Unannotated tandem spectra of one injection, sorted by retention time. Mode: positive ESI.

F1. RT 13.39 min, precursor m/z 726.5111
467.375=6.5% 468.378=4.9% 499.315=8.1% 550.483=7.6% 685.435=100.0% 686.439=33.7% 687.444=5.2% 703.447=4.2% 726.513=66.2%

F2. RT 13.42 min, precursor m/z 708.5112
495.266=21.5% 496.267=6.8% 551.328=52.9% 552.331=17.4% 607.390=100.0% 608.394=28.5% 609.400=4.3% 663.454=81.2% 664.455=28.0%

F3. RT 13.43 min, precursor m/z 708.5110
495.266=14.9% 496.266=4.9% 551.330=57.8% 552.336=18.2% 607.390=100.0% 608.394=38.8% 609.395=5.2% 663.452=81.2% 664.456=38.3% 665.460=5.5%

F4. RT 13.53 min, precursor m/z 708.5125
495.267=16.1% 512.495=5.3% 551.328=47.1% 552.330=14.1% 607.390=100.0% 608.396=28.8% 663.452=54.2% 664.451=22.2%

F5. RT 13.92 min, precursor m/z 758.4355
203.127=4.6% 227.126=4.4% 239.127=12.1% 239.236=6.5% 241.143=10.1% 257.136=7.8% 258.143=7.9% 259.154=55.6% 313.273=100.0% 314.275=22.8% 315.279=4.3% 483.369=5.3% 485.169=6.2% 495.367=18.9% 496.373=10.0% 497.382=52.8% 498.390=17.8% 533.383=6.2% 535.360=13.7% 539.287=5.9%

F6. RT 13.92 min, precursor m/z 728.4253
171.102=4.5% 189.111=12.1% 227.128=42.7% 228.130=5.8% 229.142=16.1% 239.236=5.3% 245.138=40.3% 246.140=7.7% 313.274=100.0% 314.277=20.4% 453.144=6.2% 467.374=25.5% 471.157=6.9% 483.367=35.5% 484.373=20.4% 539.288=9.7% 540.292=5.6% 726.518=5.1%

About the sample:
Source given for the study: environmental samples
Sample: method: laboratory 10; material: algae extract; extract: PPL solid-phase extraction
Dataset: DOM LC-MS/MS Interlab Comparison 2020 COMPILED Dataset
